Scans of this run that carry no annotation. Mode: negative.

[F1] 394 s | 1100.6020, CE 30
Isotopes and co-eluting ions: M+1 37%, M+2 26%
<peaks>
283.2643 [100]
599.3179 [96]
152.9957 [54]
241.0122 [19]
315.0478 [16]
78.9593 [15]
869.1644 [13]
645.5245 [12]
597.5633 [12]
467.2013 [12]
281.2498 [12]
603.1400 [11]
348.2511 [11]
767.3589 [10]
81.9247 [9]
53.8952 [7]
</peaks>

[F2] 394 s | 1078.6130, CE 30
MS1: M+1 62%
<peaks>
599.3210 [100]
283.2646 [56]
152.9960 [30]
241.0114 [22]
315.0485 [15]
78.9589 [5]
281.2484 [5]
846.1580 [5]
366.8581 [4]
172.9632 [4]
318.0827 [4]
94.9103 [4]
73.0901 [4]
</peaks>

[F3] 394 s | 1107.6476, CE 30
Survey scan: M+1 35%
<peaks>
599.3251 [100]
283.2639 [71]
241.0116 [49]
152.9958 [27]
315.0490 [18]
248.0205 [15]
408.4754 [14]
566.2762 [14]
149.9698 [13]
</peaks>

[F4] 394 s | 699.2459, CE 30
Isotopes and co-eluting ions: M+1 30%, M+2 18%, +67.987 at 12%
<peaks>
78.9591 [100]
699.2429 [86]
196.8947 [85]
312.9418 [83]
179.8918 [80]
283.2654 [66]
115.9210 [64]
505.1702 [54]
443.8730 [53]
327.2559 [52]
162.0204 [51]
198.9826 [48]
236.9265 [46]
92.8649 [45]
59.9038 [40]
</peaks>

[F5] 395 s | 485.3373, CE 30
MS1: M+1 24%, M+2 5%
<peaks>
288.2925 [100]
485.3378 [15]
196.0380 [9]
78.9589 [3]
140.0117 [3]
214.0486 [2]
</peaks>

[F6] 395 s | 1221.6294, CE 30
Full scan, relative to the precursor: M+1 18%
<peaks>
599.3198 [100]
283.2650 [87]
152.9960 [70]
241.0122 [32]
1198.2598 [21]
423.1551 [21]
219.8964 [20]
77.9233 [14]
57.9699 [12]
</peaks>

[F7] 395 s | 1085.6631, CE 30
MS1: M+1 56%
<peaks>
599.3200 [100]
283.2637 [91]
152.9959 [51]
241.0107 [20]
892.3409 [15]
556.0220 [15]
333.9409 [14]
931.9678 [14]
686.7869 [14]
637.1462 [14]
214.8833 [14]
115.0430 [14]
76.0400 [13]
342.1211 [13]
211.8777 [12]
</peaks>

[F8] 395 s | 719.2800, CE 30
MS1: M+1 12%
<peaks>
599.3195 [100]
283.2643 [74]
152.9957 [41]
241.0114 [19]
315.0499 [10]
626.9073 [10]
600.4342 [9]
351.7049 [8]
395.8948 [8]
543.3209 [8]
240.9257 [7]
</peaks>

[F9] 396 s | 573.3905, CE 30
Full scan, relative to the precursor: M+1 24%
<peaks>
288.2925 [100]
513.3691 [41]
224.0697 [10]
288.2595 [2]
459.9844 [2]
</peaks>

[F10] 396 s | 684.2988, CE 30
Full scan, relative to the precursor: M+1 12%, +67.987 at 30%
<peaks>
599.3185 [100]
283.2642 [75]
152.9955 [53]
241.0130 [30]
315.0484 [21]
600.3230 [19]
78.9590 [18]
284.2682 [18]
280.0700 [6]
354.9079 [5]
552.4888 [5]
76.9835 [4]
370.3672 [4]
154.8146 [4]
65.8969 [4]
61.9880 [4]
</peaks>

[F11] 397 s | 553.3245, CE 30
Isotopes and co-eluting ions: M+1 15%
<peaks>
288.2926 [100]
485.3383 [31]
196.0378 [11]
140.0119 [3]
289.1419 [2]
267.2612 [2]
283.1560 [2]
120.0726 [2]
165.8128 [2]
</peaks>

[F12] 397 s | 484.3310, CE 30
<peaks>
287.2864 [100]
288.2928 [37]
196.0373 [16]
484.3333 [15]
78.9590 [4]
140.0118 [3]
158.0231 [3]
231.1313 [2]
</peaks>

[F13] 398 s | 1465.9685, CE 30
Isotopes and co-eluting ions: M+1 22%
<peaks>
91.8094 [100]
904.0340 [59]
515.3743 [59]
87.3098 [56]
301.4735 [54]
72.6529 [43]
66.3108 [41]
53.2363 [40]
51.1620 [40]
54.1404 [38]
</peaks>

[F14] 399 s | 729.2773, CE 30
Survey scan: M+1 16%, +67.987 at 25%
<peaks>
417.0140 [100]
254.9608 [25]
236.9483 [21]
371.0068 [20]
377.0406 [17]
448.0613 [16]
417.0617 [16]
338.1259 [15]
371.9009 [15]
368.2942 [14]
166.0340 [14]
102.9832 [14]
137.0462 [13]
</peaks>

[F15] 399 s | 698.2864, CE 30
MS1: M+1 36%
<peaks>
61.9880 [100]
78.9589 [4]
283.2650 [3]
652.2332 [3]
115.0401 [3]
284.2659 [2]
281.2477 [2]
</peaks>

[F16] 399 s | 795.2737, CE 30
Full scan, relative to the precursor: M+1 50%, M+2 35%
<peaks>
115.9206 [100]
158.9754 [26]
100.9331 [4]
523.7046 [3]
224.2359 [3]
97.9950 [3]
52.9211 [2]
</peaks>

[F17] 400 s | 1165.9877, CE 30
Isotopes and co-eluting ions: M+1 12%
<peaks>
1087.3507 [100]
889.8976 [93]
795.6088 [88]
701.9328 [87]
378.0135 [75]
238.7709 [74]
</peaks>

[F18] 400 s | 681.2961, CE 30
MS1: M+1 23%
<peaks>
681.2935 [100]
78.9589 [43]
150.0937 [17]
174.0595 [16]
</peaks>

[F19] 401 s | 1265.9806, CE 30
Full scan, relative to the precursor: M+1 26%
<peaks>
688.6921 [100]
1143.6044 [91]
843.7690 [81]
909.1931 [81]
1016.2310 [79]
262.0670 [78]
323.0570 [72]
154.0297 [61]
51.0014 [59]
59.9840 [56]
51.9408 [53]
54.0729 [48]
</peaks>

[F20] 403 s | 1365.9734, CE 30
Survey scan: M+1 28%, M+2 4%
<peaks>
1342.2316 [100]
1275.9579 [97]
393.4834 [97]
233.7734 [87]
150.0793 [86]
455.1021 [85]
</peaks>

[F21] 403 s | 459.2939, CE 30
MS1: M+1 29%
<peaks>
459.2939 [100]
373.1826 [8]
51.0351 [4]
406.1840 [4]
391.2711 [2]
51.0325 [1]
411.2773 [1]
397.9113 [1]
440.1463 [1]
84.9463 [1]
87.9418 [1]
227.0963 [1]
51.9965 [1]
</peaks>

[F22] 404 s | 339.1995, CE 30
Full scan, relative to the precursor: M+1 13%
<peaks>
339.1994 [100]
183.0117 [6]
304.2648 [2]
267.9342 [2]
</peaks>

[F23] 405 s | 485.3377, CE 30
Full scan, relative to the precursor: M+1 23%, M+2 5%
<peaks>
288.2926 [100]
485.3382 [19]
196.0380 [8]
78.9588 [4]
140.0115 [3]
</peaks>

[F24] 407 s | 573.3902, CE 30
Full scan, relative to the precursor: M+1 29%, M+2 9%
<peaks>
288.2928 [100]
513.3690 [35]
212.1986 [3]
254.2071 [3]
52.9612 [3]
97.0210 [3]
74.9330 [2]
</peaks>

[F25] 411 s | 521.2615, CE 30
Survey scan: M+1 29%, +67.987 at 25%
<peaks>
436.2840 [100]
196.0381 [36]
78.9591 [35]
140.0120 [26]
239.2393 [22]
521.2606 [20]
61.9880 [18]
437.2882 [6]
375.2303 [6]
161.8363 [4]
</peaks>

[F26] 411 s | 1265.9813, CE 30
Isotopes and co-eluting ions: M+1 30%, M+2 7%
<peaks>
466.4695 [100]
496.9607 [94]
592.2513 [93]
261.8939 [92]
149.8315 [91]
267.0478 [87]
</peaks>

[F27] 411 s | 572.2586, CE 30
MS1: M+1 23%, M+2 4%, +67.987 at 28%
<peaks>
436.2829 [100]
196.0382 [33]
140.0118 [18]
239.2386 [14]
78.9590 [12]
307.2626 [4]
470.9292 [4]
287.2857 [4]
504.2688 [3]
400.3559 [3]
319.2386 [3]
226.8332 [3]
75.0712 [3]
</peaks>

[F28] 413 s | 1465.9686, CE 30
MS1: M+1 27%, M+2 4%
<peaks>
362.8733 [100]
1078.0293 [95]
119.8476 [79]
119.9142 [61]
</peaks>

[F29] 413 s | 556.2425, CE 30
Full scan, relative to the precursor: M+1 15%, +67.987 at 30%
<peaks>
436.2834 [100]
196.0382 [41]
78.9589 [29]
140.0120 [20]
239.2384 [20]
96.9601 [18]
270.2513 [8]
556.2417 [6]
269.2484 [6]
495.3353 [6]
470.5066 [5]
236.0517 [5]
213.9351 [4]
401.3837 [4]
365.9314 [4]
</peaks>

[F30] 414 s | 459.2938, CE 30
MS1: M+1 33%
<peaks>
459.2939 [100]
373.1861 [4]
51.0349 [3]
171.1443 [1]
230.7392 [1]
</peaks>

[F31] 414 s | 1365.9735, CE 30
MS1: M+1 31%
<peaks>
1099.2017 [100]
1090.4531 [75]
535.0791 [74]
169.8038 [68]
139.8227 [66]
</peaks>

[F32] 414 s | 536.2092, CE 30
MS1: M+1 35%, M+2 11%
<peaks>
78.9589 [100]
536.2059 [66]
196.8947 [61]
508.2135 [25]
393.2400 [21]
179.8920 [17]
510.0636 [15]
239.2371 [13]
152.9964 [12]
75.9089 [11]
</peaks>

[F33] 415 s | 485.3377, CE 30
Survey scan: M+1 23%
<peaks>
288.2925 [100]
485.3396 [12]
196.0385 [7]
</peaks>

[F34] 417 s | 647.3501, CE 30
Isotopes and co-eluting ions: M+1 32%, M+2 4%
<peaks>
78.9590 [100]
647.3464 [37]
357.0900 [35]
96.9694 [30]
283.2644 [5]
511.2990 [5]
371.3352 [5]
454.8433 [5]
595.7369 [5]
367.3301 [4]
84.9300 [4]
</peaks>

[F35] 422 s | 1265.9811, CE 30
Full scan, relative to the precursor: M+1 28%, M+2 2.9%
<peaks>
1015.3149 [100]
690.5020 [97]
318.8030 [96]
848.8304 [96]
130.8883 [92]
156.8006 [81]
248.7463 [78]
96.8717 [77]
87.0050 [77]
</peaks>

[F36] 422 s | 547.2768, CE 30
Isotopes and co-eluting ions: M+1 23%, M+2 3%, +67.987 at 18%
<peaks>
462.2990 [100]
196.0384 [41]
61.9881 [37]
78.9591 [35]
140.0120 [31]
547.2751 [22]
265.2543 [11]
463.3021 [6]
401.2436 [6]
318.6741 [6]
277.1232 [5]
59.9248 [5]
154.8835 [5]
53.0260 [4]
62.0144 [4]
</peaks>

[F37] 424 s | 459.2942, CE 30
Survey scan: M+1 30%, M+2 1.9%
<peaks>
459.2942 [100]
373.1814 [7]
51.0352 [5]
359.1658 [1]
406.1832 [1]
236.1932 [1]
242.7635 [1]
169.1274 [1]
377.9148 [1]
283.7990 [1]
76.8917 [1]
57.9884 [1]
</peaks>

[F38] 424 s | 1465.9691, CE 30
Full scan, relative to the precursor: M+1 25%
<peaks>
926.5312 [100]
640.0530 [96]
415.9981 [95]
303.1895 [93]
478.3465 [85]
379.8692 [79]
293.1268 [78]
261.3059 [75]
150.1179 [74]
66.0875 [69]
</peaks>

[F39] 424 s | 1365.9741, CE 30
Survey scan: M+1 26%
<peaks>
1252.0187 [100]
1287.5105 [99]
1199.8394 [83]
91.0254 [79]
71.9508 [71]
100.9094 [70]
142.9058 [68]
</peaks>

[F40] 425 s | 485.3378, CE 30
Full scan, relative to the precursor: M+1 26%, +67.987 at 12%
<peaks>
288.2927 [100]
485.3375 [12]
196.0380 [5]
288.2679 [3]
344.0431 [3]
75.9328 [2]
61.0393 [2]
</peaks>

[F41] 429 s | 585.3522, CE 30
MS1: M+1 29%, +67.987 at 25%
<peaks>
61.9880 [100]
265.9591 [5]
580.8566 [4]
154.1329 [4]
240.0679 [4]
</peaks>

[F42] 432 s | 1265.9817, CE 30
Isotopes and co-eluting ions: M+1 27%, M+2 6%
<peaks>
444.4561 [100]
784.7857 [100]
637.0118 [99]
306.0742 [97]
</peaks>

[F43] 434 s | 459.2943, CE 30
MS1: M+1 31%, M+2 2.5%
<peaks>
459.2941 [100]
51.0350 [4]
359.1683 [2]
51.0329 [2]
77.0467 [2]
220.1893 [1]
210.0504 [1]
</peaks>

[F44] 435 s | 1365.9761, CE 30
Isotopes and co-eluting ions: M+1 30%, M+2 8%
<peaks>
1149.5272 [100]
334.8247 [63]
514.5308 [62]
273.8633 [59]
229.1613 [52]
119.8472 [51]
299.9104 [51]
</peaks>

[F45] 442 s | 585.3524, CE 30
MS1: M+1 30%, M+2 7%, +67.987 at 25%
<peaks>
61.9881 [100]
283.2631 [4]
101.1278 [3]
190.9837 [2]
</peaks>

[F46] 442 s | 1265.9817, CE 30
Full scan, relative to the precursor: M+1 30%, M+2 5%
<peaks>
1247.5994 [100]
781.5451 [96]
659.9621 [89]
159.0680 [86]
537.4836 [79]
495.7444 [71]
124.9803 [67]
84.9390 [64]
</peaks>

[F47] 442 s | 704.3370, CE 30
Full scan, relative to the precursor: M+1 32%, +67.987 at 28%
<peaks>
112.9855 [100]
180.9725 [4]
96.9695 [4]
402.3608 [3]
492.3803 [3]
136.1202 [3]
175.1535 [2]
</peaks>

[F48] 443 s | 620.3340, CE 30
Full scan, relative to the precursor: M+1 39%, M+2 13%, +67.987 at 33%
<peaks>
96.9695 [100]
78.9590 [28]
96.9601 [25]
283.2661 [3]
</peaks>

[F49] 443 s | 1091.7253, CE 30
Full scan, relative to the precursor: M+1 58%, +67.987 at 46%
<peaks>
283.2643 [100]
508.3405 [59]
224.0699 [11]
865.7127 [3]
568.3608 [3]
283.2911 [2]
266.8560 [2]
</peaks>

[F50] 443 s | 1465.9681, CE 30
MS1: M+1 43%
<peaks>
678.4557 [100]
1405.7352 [100]
1019.8424 [89]
121.8358 [64]
64.0652 [60]
</peaks>

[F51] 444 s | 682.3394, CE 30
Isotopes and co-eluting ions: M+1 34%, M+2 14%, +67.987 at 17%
<peaks>
115.9207 [100]
158.9758 [54]
130.9835 [11]
100.9334 [4]
668.2461 [4]
552.8710 [3]
109.0623 [3]
136.9007 [3]
213.2142 [3]
120.9343 [3]
</peaks>

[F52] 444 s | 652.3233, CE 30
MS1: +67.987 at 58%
<peaks>
283.2645 [100]
128.9596 [66]
508.3438 [52]
101.0242 [24]
61.9881 [9]
592.0015 [8]
436.1286 [7]
640.0662 [7]
512.2646 [7]
428.8259 [6]
91.1071 [6]
54.9918 [6]
82.0760 [5]
</peaks>

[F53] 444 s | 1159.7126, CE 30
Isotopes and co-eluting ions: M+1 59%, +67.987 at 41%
<peaks>
112.9856 [100]
283.2644 [19]
508.3387 [6]
159.9089 [4]
355.8315 [4]
350.1468 [3]
167.8357 [3]
115.8632 [3]
56.0699 [3]
</peaks>

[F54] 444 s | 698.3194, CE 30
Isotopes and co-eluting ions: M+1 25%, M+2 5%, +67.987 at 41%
<peaks>
174.9557 [100]
146.9613 [64]
320.1319 [3]
77.9190 [3]
</peaks>

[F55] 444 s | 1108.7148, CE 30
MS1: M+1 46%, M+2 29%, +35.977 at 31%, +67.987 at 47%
<peaks>
61.9881 [100]
533.7996 [6]
66.0019 [5]
53.9216 [4]
67.1012 [4]
</peaks>

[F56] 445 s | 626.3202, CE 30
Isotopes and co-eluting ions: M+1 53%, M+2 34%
<peaks>
102.9568 [100]
61.9880 [10]
548.0856 [7]
460.7128 [6]
321.8001 [6]
200.8865 [6]
</peaks>

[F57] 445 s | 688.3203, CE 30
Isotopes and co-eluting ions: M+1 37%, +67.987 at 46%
<peaks>
96.9694 [100]
164.9570 [46]
164.9270 [5]
78.9590 [5]
379.7272 [5]
98.0937 [4]
95.0339 [4]
</peaks>

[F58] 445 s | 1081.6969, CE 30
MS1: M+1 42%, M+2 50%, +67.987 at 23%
<peaks>
283.2642 [100]
508.3402 [41]
224.0699 [8]
112.0167 [4]
369.4179 [4]
213.2209 [4]
542.8875 [4]
202.9457 [4]
204.2100 [4]
90.9736 [3]
</peaks>

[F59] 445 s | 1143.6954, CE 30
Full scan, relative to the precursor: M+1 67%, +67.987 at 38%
<peaks>
96.9697 [100]
78.9590 [18]
96.9600 [13]
891.7213 [10]
550.4746 [9]
335.7336 [8]
634.1362 [8]
541.4052 [8]
62.9511 [8]
151.9094 [7]
</peaks>

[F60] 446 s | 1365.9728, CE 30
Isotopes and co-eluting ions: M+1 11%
<peaks>
1341.7511 [100]
1140.8644 [100]
1005.3493 [100]
487.5884 [92]
316.1944 [91]
416.3860 [88]
108.9609 [85]
</peaks>

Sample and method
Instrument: Thermo Q Exactive Orbitrap
Study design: Heart lipidomics of wild type and CHCHD10 S55L heterozygous knock-in mice fed a control or high fat diet from in utero until 75 days. The study tests how high fat diet alters the heart lipid profile in mutant versus wild type mice.
Method: negative mode
Run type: pooled QC
Sample: material: Heart; sample source: Heart; genotype: CHCHD10 S55L Het
Data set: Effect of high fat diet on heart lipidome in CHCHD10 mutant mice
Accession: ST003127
